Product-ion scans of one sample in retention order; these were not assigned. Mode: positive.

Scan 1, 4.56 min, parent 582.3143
{"Mz": [89.0586,133.0840,144.0747,166.0876,177.1095,221.1352,579.3062,579.8069,580.3083,582.3145], "int": [30,46,18,9,28,7,31,20,11,1000]}

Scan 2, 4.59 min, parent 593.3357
{"Mz": [89.0587,133.0839,144.0747,177.1095,343.1608,344.1641,466.2277,467.2339,591.3093], "int": [93,139,48,82,1000,218,96,82,165]}

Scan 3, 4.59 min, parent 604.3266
{"Mz": [89.0588,133.0840,144.0746,166.0878,177.1096,188.1007,221.1355,464.2116,601.3180,601.8212,602.3214,604.3276], "int": [25,38,19,12,22,7,7,5,35,21,10,1000]}

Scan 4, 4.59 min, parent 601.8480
{"Mz": [87.0429,89.0586,102.0665,124.0790,131.0683,133.0841,134.0876,144.0750,166.0874,177.1097,178.1133,188.1010,210.1131,221.1352,265.1606,464.2109,579.3055], "int": [55,598,40,40,52,1000,80,465,334,559,64,150,60,197,62,95,38]}

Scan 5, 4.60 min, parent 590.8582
{"Mz": [89.0587,133.0840,177.1094,343.1608,344.1638,466.2274,467.2341], "int": [43,67,36,1000,219,96,80]}

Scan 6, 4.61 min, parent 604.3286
{"Mz": [73.0275,80.0533,87.0426,89.0584,90.0618,102.0658,111.0713,117.0887,124.0785,131.0679,133.0835,134.0865,144.0744,146.0910,155.0965,166.0872,175.0936,177.1089,178.1121,221.1341,464.2094,601.3153,601.8180,604.3251], "int": [31,39,45,283,14,101,15,16,116,26,452,31,25,49,59,15,20,183,16,34,37,37,20,1000]}

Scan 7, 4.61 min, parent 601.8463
{"Mz": [73.0274,80.0536,87.0428,89.0584,102.0660,103.0373,111.0711,117.0885,124.0785,131.0681,133.0836,134.0868,144.0744,146.0909,155.0967,166.0869,175.0934,177.1091,221.1346,464.2093], "int": [87,113,110,658,242,40,43,38,249,59,1000,58,46,97,110,32,45,361,61,61]}

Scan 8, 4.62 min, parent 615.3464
{"Mz": [87.0427,89.0584,102.0658,124.0783,131.0680,133.0836,134.0873,144.0743,155.0962,166.0871,175.0933,177.1089,178.1130,188.0997,221.1343,265.1604,331.1677,365.1412,375.1930,611.3129,611.8171,612.3160,612.8177,613.3219], "int": [67,637,61,64,53,1000,71,356,50,206,45,585,54,84,180,48,33,62,33,32,79,109,34,59]}

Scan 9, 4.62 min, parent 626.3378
{"Mz": [89.0585,133.0836,144.0744,166.0871,177.1089,188.0994,221.1346,623.3292,623.8307,624.3320,626.3386], "int": [24,39,22,14,24,7,7,36,21,12,1000]}

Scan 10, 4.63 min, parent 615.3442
{"Mz": [87.0425,89.0577,90.0611,102.0651,117.0884,124.0780,131.0678,133.0830,134.0867,144.0736,146.0903,155.0954,166.0863,175.0921,177.1080,178.1118,188.0990,210.1118,221.1334,265.1588,325.1458,343.1588,365.1399,366.1428,490.2209,569.3010,611.8138,612.3149,613.2871], "int": [66,614,36,60,34,70,68,1000,59,290,35,48,196,40,542,48,78,30,159,40,43,31,379,96,89,36,49,73,231]}

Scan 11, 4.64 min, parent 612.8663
{"Mz": [73.0271,80.0529,87.0421,89.0580,102.0650,103.0367,124.0778,131.0676,133.0829,134.0863,144.0739,146.0906,155.0955,166.0857,175.0925,177.1082,178.1111,188.0984,202.0798,221.1329,313.1447,321.1503,325.1444,343.1590,344.1602,365.1397,366.1437,367.1518,399.1146,490.2210,491.2268,506.1839,569.2985,591.3049,611.3122], "int": [38,44,87,652,123,153,98,80,1000,57,244,65,59,120,55,528,45,42,47,155,76,57,50,167,35,719,139,36,37,168,40,37,46,71,302]}

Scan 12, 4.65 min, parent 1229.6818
{"Mz": [89.0575,133.0839,177.1069,343.1561,591.3063,592.3082,593.3117,613.2854,614.2903,635.2673,636.2698,1226.7350,1229.6818], "int": [7,23,9,13,96,41,10,9,7,15,7,9,1000]}

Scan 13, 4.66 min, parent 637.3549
{"Mz": [87.0421,89.0578,90.0612,102.0652,124.0776,131.0667,133.0826,134.0860,144.0732,146.0904,155.0951,166.0858,175.0913,177.1077,178.1110,188.0982,221.1331,265.1577,287.1391,613.3237,633.8251,634.3253,634.8271], "int": [78,664,34,66,70,65,1000,72,315,32,50,190,43,554,52,86,170,39,31,33,95,93,38]}

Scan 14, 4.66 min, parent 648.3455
{"Mz": [89.0576,133.0826,144.0732,166.0857,177.1078,180.0973,188.0986,221.1330,645.3371,645.8391,646.3417,648.3459], "int": [29,50,25,18,29,6,8,9,39,24,11,1000]}

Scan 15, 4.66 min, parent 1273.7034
{"Mz": [89.0578,133.0820,177.1068,591.3030,592.3050,1269.7511,1270.7533,1273.7029], "int": [12,18,8,18,8,10,7,1000]}

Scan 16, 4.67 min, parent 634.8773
{"Mz": [80.0523,87.0419,89.0579,102.0649,103.0365,124.0776,131.0666,133.0825,134.0864,144.0734,146.0896,155.0957,166.0856,175.0915,177.1076,178.1109,188.0989,221.1330,265.1574,287.1393,343.1569,567.2857,604.3231,613.3260,633.3228], "int": [31,81,647,82,46,89,65,1000,51,266,56,62,169,50,557,44,79,152,38,34,36,33,37,38,479]}

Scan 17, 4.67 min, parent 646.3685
{"Mz": [73.0271,80.0528,87.0422,89.0576,102.0649,103.0367,117.0877,124.0773,131.0668,133.0825,134.0861,144.0731,146.0899,155.0949,166.0857,168.1017,175.0918,177.1077,178.1110,188.0983,199.1203,221.1326], "int": [47,63,78,536,183,48,34,178,66,1000,64,127,99,127,91,32,57,464,35,45,35,113]}

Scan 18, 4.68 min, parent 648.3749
{"Mz": [73.0273,80.0528,87.0423,89.0577,90.0613,102.0651,111.0701,117.0886,124.0776,131.0668,133.0826,134.0859,144.0731,146.0900,155.0950,166.0849,175.0920,177.1079,178.1110,180.0971,199.1196,221.1330,645.3363], "int": [80,96,122,653,32,229,37,43,242,55,1000,69,38,106,133,30,42,392,36,40,30,63,45]}

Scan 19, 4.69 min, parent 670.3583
{"Mz": [89.0575,133.0827,144.0732,166.0858,177.1077,188.0983,221.1326,667.3506,667.8508,668.3536,670.3588], "int": [23,42,25,18,26,10,8,31,20,10,1000]}

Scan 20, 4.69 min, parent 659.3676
{"Mz": [87.0423,89.0577,102.0652,117.0882,124.0774,131.0670,133.0826,134.0862,144.0732,146.0900,155.0954,166.0857,175.0918,177.1077,178.1107,188.0984,210.1111,221.1326,265.1583,331.1650,655.3364,655.8375,656.3372,656.8379,657.3468], "int": [65,617,62,33,80,62,1000,82,372,36,61,235,44,605,57,112,44,190,43,32,39,140,157,53,68]}

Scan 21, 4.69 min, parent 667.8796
{"Mz": [87.0420,89.0578,102.0649,124.0773,131.0664,133.0825,134.0860,144.0733,155.0954,166.0856,175.0919,177.1077,178.1107,188.0982,210.1106,221.1326,232.1233,265.1584,657.3484], "int": [66,536,57,53,61,1000,65,438,41,346,54,599,41,161,104,205,53,55,53]}

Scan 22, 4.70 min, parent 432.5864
{"Mz": [73.0272,80.0530,87.0423,89.0576,90.0609,102.0650,111.0713,124.0772,131.0670,133.0825,134.0868,146.0896,177.1075,221.1308], "int": [438,190,117,1000,44,343,43,215,34,819,63,52,234,44]}

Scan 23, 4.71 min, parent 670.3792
{"Mz": [73.0271,80.0529,87.0422,89.0579,102.0652,117.0881,124.0776,131.0671,133.0826,134.0858,144.0736,146.0901,155.0950,166.0860,175.0919,177.1079,178.1108,199.1201,221.1330,667.3494,667.8521], "int": [56,78,80,565,185,34,198,56,1000,64,83,102,117,52,43,401,44,36,85,80,53]}

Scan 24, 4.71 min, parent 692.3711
{"Mz": [89.0578,133.0826,144.0735,166.0859,177.1079,188.0987,210.1112,221.1326,689.3625,689.8644,690.3645,692.3718], "int": [26,44,26,19,29,12,6,9,28,20,10,1000]}

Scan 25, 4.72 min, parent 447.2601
{"Mz": [73.0272,80.0528,87.0420,89.0577,90.0611,102.0652,103.0372,110.0687,111.0698,124.0774,131.0668,133.0825,134.0865,146.0902,155.0943,156.0723,177.1080,221.1339,404.2820], "int": [411,211,165,1000,50,315,36,64,39,239,35,887,53,56,31,49,288,38,75]}

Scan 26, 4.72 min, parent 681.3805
{"Mz": [87.0419,89.0579,102.0653,117.0886,124.0774,131.0666,133.0827,134.0863,144.0736,146.0908,155.0956,166.0861,175.0923,177.1078,178.1115,188.0980,210.1109,221.1329,265.1587,657.3515,677.8508,678.3505,678.8508], "int": [65,558,71,39,73,61,1000,68,359,42,58,217,52,552,57,103,38,185,44,33,167,168,63]}

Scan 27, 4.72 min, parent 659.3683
{"Mz": [73.0261,80.0524,87.0425,89.0576,102.0652,103.0368,111.0701,113.0566,117.0892,124.0768,131.0663,133.0831,134.0861,144.0730,146.0916,155.0945,166.0851,175.0900,177.1078,178.1106,180.0979,188.0979,199.1196,221.1334,265.1572,283.1708,301.1489,309.1807,331.1662,463.2422,613.3258,655.3406,655.8364,656.3355,656.8392,657.3473], "int": [39,32,109,635,138,121,32,32,41,113,56,1000,61,274,37,104,204,50,532,54,60,63,49,141,37,35,41,34,33,33,42,36,97,143,55,115]}

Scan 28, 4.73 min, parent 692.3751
{"Mz": [73.0273,80.0530,87.0424,89.0577,102.0653,117.0881,124.0775,131.0668,133.0827,134.0860,144.0734,146.0902,155.0951,166.0861,168.1030,175.0923,177.1077,178.1115,188.0988,199.1205,221.1332,689.3622,689.8641,690.3636,692.3718], "int": [9,9,19,105,30,8,33,13,206,13,31,18,23,23,7,10,98,7,12,7,23,30,22,9,1000]}

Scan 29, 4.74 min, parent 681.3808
{"Mz": [87.0421,89.0579,90.0608,102.0650,103.0366,117.0882,124.0777,131.0670,133.0828,134.0864,144.0733,146.0894,155.0959,166.0857,175.0927,177.1077,178.1108,188.0989,210.1112,221.1331,265.1578,283.1667,677.8503,678.3486,678.8526,679.3424], "int": [88,563,36,75,70,41,108,60,1000,73,276,37,64,221,66,587,41,83,46,178,60,37,135,157,66,47]}

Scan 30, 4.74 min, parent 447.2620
{"Mz": [58.0419,73.0267,74.0304,80.0532,87.0423,89.0579,90.0617,95.0583,102.0645,103.0357,110.0684,113.0571,123.0777,124.0780,131.0678,133.0291,133.0828,134.0860,139.0478,146.0898,156.0727,177.1076,180.0977,221.1310,233.0653,251.0742,404.2817,405.2798,406.2999,447.2593], "int": [36,364,31,181,149,1000,39,33,291,54,319,40,37,168,41,33,919,62,42,45,301,263,43,38,36,35,410,51,57,45]}

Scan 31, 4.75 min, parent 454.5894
{"Mz": [73.0270,80.0528,87.0417,89.0574,102.0653,103.0366,110.0693,111.0711,124.0777,131.0663,133.0828,134.0865,144.0722,146.0902,156.0737,166.0862,177.1071,180.0980,221.1328,305.1500,349.1721,393.2021,406.2842,437.2260,452.2973,452.8973], "int": [300,161,194,932,312,215,90,67,249,49,1000,68,116,93,61,49,458,104,109,65,104,91,77,115,147,84]}

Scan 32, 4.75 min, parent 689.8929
{"Mz": [73.0269,80.0527,87.0424,89.0577,90.0607,102.0651,103.0363,117.0880,124.0775,131.0669,133.0826,134.0859,144.0730,146.0898,155.0951,166.0857,175.0920,177.1079,199.1205,221.1335], "int": [57,79,111,642,31,220,47,44,236,61,1000,55,65,113,145,42,53,415,36,80]}

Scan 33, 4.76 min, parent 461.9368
{"Mz": [73.0270,80.0527,87.0422,89.0576,90.0606,102.0652,111.0706,117.0872,124.0773,131.0675,133.0825,134.0857,146.0896,177.1080,221.1327], "int": [396,207,175,1000,38,267,35,35,205,33,728,47,45,223,31]}

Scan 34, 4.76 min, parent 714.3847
{"Mz": [73.0271,80.0529,87.0420,89.0579,102.0651,117.0880,124.0778,131.0673,133.0825,134.0860,144.0733,146.0904,155.0948,166.0858,175.0923,177.1077,178.1118,188.0983,199.1207,210.1101,221.1321,711.3754,711.8779,712.3782,714.3842], "int": [9,9,18,109,30,8,38,13,216,16,38,20,25,26,14,103,10,14,9,9,28,28,21,12,1000]}

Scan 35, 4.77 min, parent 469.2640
{"Mz": [73.0269,80.0531,87.0428,89.0578,102.0649,103.0370,124.0771,131.0662,133.0826,134.0867,144.0736,146.0907,157.0574,166.0849,177.1079,180.0973,221.1311,299.1321,305.1500,327.1259,331.1632,345.1361,346.1386,349.1744,393.2015,437.2289,466.2218,467.2383,467.5723], "int": [169,96,119,648,187,112,150,40,657,41,78,94,34,36,281,60,56,93,38,31,32,1000,180,50,73,58,49,84,54]}

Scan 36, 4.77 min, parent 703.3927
{"Mz": [80.0532,87.0425,89.0578,102.0651,103.0363,113.0576,117.0879,124.0771,131.0666,133.0824,134.0858,144.0732,146.0898,155.0954,166.0860,175.0927,177.1078,178.1116,180.0978,188.0973,210.1107,221.1328,265.1595,331.1663,657.3539,699.3628,699.8630,700.3609,700.8622,701.3745], "int": [51,97,585,89,75,34,60,119,84,1000,79,301,64,75,245,74,564,60,67,95,71,181,62,39,30,33,174,194,110,108]}

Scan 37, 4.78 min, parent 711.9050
{"Mz": [73.0271,80.0524,87.0420,89.0578,102.0653,103.0368,117.0880,124.0774,131.0668,133.0825,134.0861,144.0734,146.0900,155.0952,166.0856,168.1026,175.0921,177.1077,178.1104,188.0976,199.1206,221.1325], "int": [50,69,103,565,182,40,47,230,75,1000,53,68,120,122,49,31,55,440,31,37,36,88]}

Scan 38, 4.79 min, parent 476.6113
{"Mz": [73.0269,80.0530,87.0423,89.0576,90.0613,102.0650,103.0366,111.0705,117.0880,124.0776,131.0661,133.0825,134.0855,144.0731,146.0898,155.0944,177.1075,221.1327], "int": [392,222,195,1000,55,303,34,43,36,229,37,862,68,38,65,48,291,34]}

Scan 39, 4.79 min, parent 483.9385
{"Mz": [73.0269,80.0527,87.0421,89.0575,90.0622,102.0651,103.0367,124.0774,131.0670,133.0824,134.0865,144.0726,146.0898,166.0835,177.1076,178.1112,199.0891,221.1326,305.1505,349.1746,393.2003,437.2236,481.2477,481.9110,482.2489], "int": [204,140,148,982,51,279,77,258,65,1000,60,141,89,43,448,45,39,101,57,90,118,130,121,75,78]}

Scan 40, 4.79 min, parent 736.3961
{"Mz": [73.0272,80.0525,87.0421,89.0577,90.0611,102.0649,117.0874,124.0773,131.0667,133.0824,134.0860,144.0731,146.0900,155.0948,166.0854,168.1022,175.0920,177.1078,178.1103,188.0979,199.1197,210.1099,221.1323,250.1023,265.1571,733.3864,733.8876,734.3893,736.3951], "int": [10,12,22,138,8,37,9,48,19,267,18,37,28,32,27,9,17,133,10,15,11,9,34,9,9,25,21,9,1000]}

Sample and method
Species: Homo sapiens
Mass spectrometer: maXis
Sample: extract: 90% ethanol, resuspended in 50% methanol; material: feces (swab extract); method: C18 RP-UHPLC, positive ESI, Bruker maXis Impact HD
Project: feeding study
